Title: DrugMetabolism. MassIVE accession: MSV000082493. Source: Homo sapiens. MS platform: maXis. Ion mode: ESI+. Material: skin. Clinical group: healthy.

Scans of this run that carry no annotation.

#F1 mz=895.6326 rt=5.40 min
"395.279","1"
"891.682","1"
"892.676","1"
"893.566","1"
"895.632","100"

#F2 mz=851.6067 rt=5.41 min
"395.281","1"
"481.328","1"
"848.515","1"
"849.501","1"
"849.590","1"
"851.605","100"

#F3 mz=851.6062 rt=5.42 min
"395.276","1"
"475.320","1"
"477.340","1"
"481.330","1"
"847.648","1"
"848.665","1"
"849.585","1"
"851.606","100"

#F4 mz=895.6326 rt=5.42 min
"891.588","1"
"891.689","1"
"893.614","2"
"893.681","1"
"895.632","100"

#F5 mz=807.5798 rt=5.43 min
"807.581","100"

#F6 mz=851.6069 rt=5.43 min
"847.667","1"
"849.596","1"
"851.606","100"

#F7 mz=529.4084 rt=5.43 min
"303.141","1"
"526.335","1"
"527.393","14"
"529.407","100"

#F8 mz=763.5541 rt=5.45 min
"760.539","1"
"761.518","1"
"763.554","100"

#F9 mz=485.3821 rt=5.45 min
"259.114","1"
"483.310","1"
"483.365","22"
"485.382","100"

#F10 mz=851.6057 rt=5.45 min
"177.108","1"
"769.639","1"
"822.561","1"
"847.639","1"
"848.480","1"
"848.545","1"
"848.648","1"
"849.545","1"
"849.595","3"
"851.605","100"

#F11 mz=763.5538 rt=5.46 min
"759.603","1"
"761.508","1"
"763.553","100"

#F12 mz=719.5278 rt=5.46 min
"309.280","1"
"717.460","2"
"719.527","100"

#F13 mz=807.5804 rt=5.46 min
"803.553","1"
"803.618","1"
"807.579","100"

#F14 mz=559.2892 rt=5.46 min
"86.102","1"
"89.055","1"
"99.113","1"
"102.064","1"
"133.085","3"
"161.119","1"
"165.087","1"
"176.136","1"
"177.113","1"
"185.106","1"
"197.222","1"
"199.126","1"
"200.126","1"
"203.132","1"
"207.141","1"
"227.163","1"
"267.142","1"
"283.178","1"
"284.182","1"
"301.163","1"
"314.092","1"
"329.343","1"
"335.151","1"
"439.347","1"
"449.292","1"
"479.395","6"
"480.332","1"
"480.400","1"
"511.844","1"
"519.315","1"
"541.337","1"
"556.427","1"
"556.583","1"
"557.310","1"
"557.378","1"
"559.289","100"

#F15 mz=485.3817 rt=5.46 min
"259.118","2"
"483.366","54"
"485.382","100"

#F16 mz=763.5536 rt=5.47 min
"392.314","1"
"763.554","100"

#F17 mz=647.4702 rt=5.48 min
"89.055","4"
"115.081","1"
"117.085","1"
"133.085","2"
"138.052","1"
"144.074","1"
"155.030","1"
"159.134","1"
"166.128","1"
"175.094","1"
"175.133","1"
"207.146","1"
"217.170","1"
"232.131","1"
"233.172","1"
"249.191","2"
"267.168","1"
"291.187","1"
"337.105","5"
"338.109","2"
"400.454","1"
"502.392","1"
"639.873","1"
"644.466","2"
"644.524","1"
"645.376","1"
"645.453","10"
"645.589","1"
"645.853","1"
"647.471","100"

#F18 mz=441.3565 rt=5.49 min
"205.194","1"
"215.087","1"
"405.347","1"
"423.365","1"
"439.341","17"
"441.355","100"

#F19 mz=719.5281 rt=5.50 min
"717.507","1"
"719.528","100"

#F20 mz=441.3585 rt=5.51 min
"145.098","2"
"191.175","3"
"205.193","3"
"219.170","2"
"231.171","2"
"235.170","2"
"405.351","8"
"423.360","11"
"424.370","2"
"439.340","55"
"441.355","100"

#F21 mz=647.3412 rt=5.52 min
"177.109","1"
"337.107","2"
"527.395","2"
"567.449","1"
"644.481","1"
"645.453","2"
"647.340","100"

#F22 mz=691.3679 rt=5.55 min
"89.055","1"
"101.095","1"
"117.088","1"
"133.083","4"
"144.077","1"
"155.098","1"
"176.099","1"
"177.113","2"
"199.123","1"
"204.177","1"
"221.139","2"
"309.275","1"
"311.292","5"
"312.294","2"
"415.260","1"
"571.420","2"
"589.419","1"
"590.439","1"
"611.475","1"
"612.481","1"
"687.491","1"
"688.438","1"
"688.497","2"
"689.106","1"
"689.408","1"
"689.489","4"
"691.368","100"

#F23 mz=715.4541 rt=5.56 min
"89.055","1"
"99.076","1"
"101.094","1"
"117.086","1"
"133.084","1"
"175.134","1"
"188.097","1"
"210.116","1"
"283.164","1"
"287.175","1"
"311.294","7"
"312.298","2"
"321.231","1"
"443.373","1"
"633.452","11"
"634.459","2"
"635.451","1"
"704.461","1"
"711.553","1"
"712.196","1"
"712.445","1"
"712.529","2"
"712.972","7"
"713.473","7"
"713.554","2"
"713.693","4"
"713.793","1"
"713.946","6"
"715.452","100"

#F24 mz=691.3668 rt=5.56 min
"89.055","2"
"101.089","1"
"117.089","1"
"133.082","3"
"159.136","1"
"171.135","1"
"175.131","1"
"177.112","2"
"188.106","1"
"199.123","1"
"217.177","1"
"267.268","1"
"309.282","2"
"311.295","9"
"312.297","1"
"356.323","1"
"365.133","1"
"571.410","2"
"572.435","1"
"611.469","1"
"612.486","1"
"687.494","1"
"688.499","2"
"688.548","1"
"689.493","5"
"691.368","100"

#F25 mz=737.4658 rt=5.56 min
"311.299","3"
"735.393","100"
"735.466","3"
"737.466","34"

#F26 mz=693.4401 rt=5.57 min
"311.296","9"
"690.961","8"
"691.368","89"
"691.455","7"
"691.677","5"
"691.930","4"
"693.440","100"

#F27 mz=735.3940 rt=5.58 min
"81.025","1"
"133.082","1"
"159.136","1"
"175.127","1"
"217.180","1"
"261.112","1"
"309.281","1"
"311.307","1"
"312.300","1"
"459.230","1"
"460.305","1"
"609.196","1"
"615.442","5"
"616.441","2"
"633.433","1"
"634.474","1"
"655.497","2"
"656.498","1"
"703.426","1"
"728.009","1"
"731.492","4"
"731.526","3"
"732.500","4"
"733.469","5"
"733.543","7"
"733.801","2"
"735.392","100"

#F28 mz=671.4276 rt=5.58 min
"89.055","2"
"101.094","1"
"117.085","1"
"133.083","4"
"159.137","1"
"161.121","1"
"175.131","1"
"177.111","1"
"213.006","1"
"232.131","1"
"254.145","1"
"275.220","1"
"309.282","1"
"311.296","12"
"312.301","1"
"339.229","1"
"387.276","1"
"507.421","1"
"508.421","1"
"513.333","1"
"589.367","1"
"589.429","14"
"590.436","3"
"591.438","1"
"668.191","1"
"668.519","1"
"668.948","4"
"669.447","3"
"669.525","5"
"669.668","1"
"669.908","1"
"671.426","100"

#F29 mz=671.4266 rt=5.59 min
"89.057","2"
"101.059","1"
"117.086","1"
"133.082","2"
"134.090","1"
"159.136","3"
"166.089","1"
"175.134","1"
"177.110","2"
"208.150","1"
"217.179","1"
"233.176","1"
"265.179","1"
"298.171","1"
"309.280","1"
"311.294","7"
"312.297","2"
"339.233","1"
"373.249","1"
"507.416","1"
"589.430","11"
"590.429","3"
"591.431","1"
"658.074","1"
"660.442","1"
"660.944","1"
"668.133","1"
"668.438","1"
"668.526","1"
"668.948","6"
"669.436","4"
"669.520","5"
"669.669","4"
"671.426","100"

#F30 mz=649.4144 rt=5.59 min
"89.055","2"
"115.072","1"
"117.088","1"
"133.082","4"
"155.097","1"
"159.137","1"
"175.131","1"
"177.114","1"
"188.101","1"
"221.139","1"
"233.176","1"
"235.161","1"
"236.171","1"
"254.139","1"
"265.162","1"
"309.277","2"
"311.294","12"
"312.298","3"
"337.109","7"
"338.099","1"
"351.206","1"
"373.241","1"
"567.456","1"
"581.394","1"
"638.427","1"
"638.924","1"
"646.420","1"
"646.932","3"
"647.342","6"
"647.440","6"
"647.512","1"
"647.662","1"
"649.414","100"

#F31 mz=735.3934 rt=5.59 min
"133.083","3"
"159.137","2"
"311.299","1"
"615.446","3"
"616.443","2"
"634.473","1"
"649.414","1"
"655.508","3"
"731.499","4"
"732.494","4"
"733.358","2"
"733.474","11"
"733.541","34"
"733.799","10"
"735.393","100"

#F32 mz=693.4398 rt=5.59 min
"89.057","5"
"117.088","3"
"133.082","4"
"311.295","6"
"571.417","4"
"611.476","6"
"689.519","3"
"690.506","9"
"691.368","100"
"691.492","6"
"691.686","6"
"693.440","55"

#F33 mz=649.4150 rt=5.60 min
"81.025","1"
"89.055","2"
"101.093","1"
"117.088","2"
"133.083","4"
"159.136","2"
"166.089","1"
"173.074","1"
"175.130","2"
"177.110","2"
"188.107","1"
"207.147","2"
"217.181","1"
"232.128","1"
"233.178","1"
"276.154","1"
"291.217","1"
"309.278","1"
"311.294","10"
"312.296","2"
"337.104","6"
"338.105","1"
"567.440","1"
"638.920","1"
"646.449","1"
"646.492","1"
"646.937","3"
"647.338","2"
"647.441","5"
"647.648","3"
"647.907","2"
"649.413","100"

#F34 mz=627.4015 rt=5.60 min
"89.055","1"
"101.091","1"
"115.069","1"
"117.087","2"
"133.083","4"
"156.092","1"
"175.129","1"
"177.110","2"
"179.122","1"
"185.117","1"
"188.100","1"
"199.123","1"
"231.154","1"
"232.128","1"
"276.151","1"
"301.209","1"
"311.295","16"
"312.298","3"
"429.280","1"
"439.361","1"
"440.356","1"
"441.262","1"
"616.416","1"
"616.912","1"
"624.034","6"
"624.408","1"
"624.468","1"
"624.920","3"
"625.039","2"
"625.378","1"
"625.424","4"
"627.400","100"

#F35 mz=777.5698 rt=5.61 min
"89.053","1"
"101.089","1"
"117.090","2"
"159.132","1"
"175.136","1"
"177.107","1"
"178.111","1"
"199.129","1"
"221.135","1"
"243.188","1"
"280.178","1"
"309.278","4"
"337.106","3"
"353.226","2"
"357.230","1"
"465.327","1"
"581.387","1"
"596.523","2"
"659.466","2"
"677.481","6"
"678.487","2"
"679.484","2"
"699.531","1"
"700.528","1"
"773.408","1"
"773.558","1"
"773.603","1"
"774.517","2"
"775.520","8"
"777.569","100"

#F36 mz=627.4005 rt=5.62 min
"81.025","1"
"89.056","2"
"99.077","1"
"101.091","1"
"103.073","1"
"115.070","1"
"117.085","2"
"118.091","1"
"133.084","2"
"146.113","1"
"156.094","1"
"159.137","1"
"175.135","1"
"175.142","1"
"177.109","1"
"185.117","1"
"210.114","2"
"214.141","1"
"243.151","1"
"254.141","1"
"293.202","1"
"311.294","10"
"312.300","3"
"372.098","1"
"387.236","1"
"409.286","1"
"616.409","1"
"623.042","1"
"624.029","7"
"624.440","1"
"624.500","1"
"624.925","4"
"625.034","1"
"625.428","3"
"625.504","1"
"627.401","100"

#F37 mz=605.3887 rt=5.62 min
"89.056","1"
"102.062","1"
"117.089","1"
"131.068","1"
"133.082","2"
"159.135","1"
"166.092","1"
"175.129","1"
"177.114","1"
"188.105","1"
"193.120","1"
"221.136","1"
"243.149","1"
"310.272","1"
"311.296","11"
"312.299","3"
"313.302","1"
"325.220","1"
"365.131","1"
"445.374","1"
"594.395","1"
"602.435","1"
"602.910","3"
"603.443","3"
"605.389","100"

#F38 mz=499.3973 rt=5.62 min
"99.039","1"
"111.077","1"
"273.126","1"
"339.292","2"
"381.284","1"
"441.214","1"
"481.390","1"
"496.344","1"
"497.273","3"
"497.380","23"
"499.396","100"

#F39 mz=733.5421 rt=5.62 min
"81.032","1"
"112.117","1"
"117.089","2"
"159.135","1"
"171.134","1"
"207.147","2"
"232.138","1"
"233.173","1"
"337.102","2"
"417.334","1"
"429.285","1"
"477.323","1"
"531.431","1"
"575.456","1"
"615.441","2"
"633.458","2"
"634.445","1"
"636.920","1"
"655.500","1"
"669.737","1"
"694.630","1"
"701.512","1"
"703.504","1"
"721.790","1"
"729.525","1"
"730.443","1"
"731.063","1"
"731.495","5"
"733.543","100"

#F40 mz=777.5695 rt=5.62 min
"101.091","1"
"103.074","1"
"117.088","2"
"133.083","1"
"144.073","1"
"159.138","1"
"171.134","1"
"177.109","1"
"178.115","1"
"215.158","1"
"221.134","1"
"253.049","1"
"285.276","1"
"291.216","1"
"309.192","1"
"309.280","5"
"338.104","1"
"353.261","1"
"371.225","1"
"438.285","1"
"459.357","1"
"525.351","2"
"554.361","1"
"594.519","1"
"659.475","1"
"660.477","1"
"666.102","1"
"671.673","1"
"677.474","4"
"678.479","3"
"747.521","1"
"773.516","2"
"774.475","1"
"774.554","1"
"775.532","4"
"777.568","100"
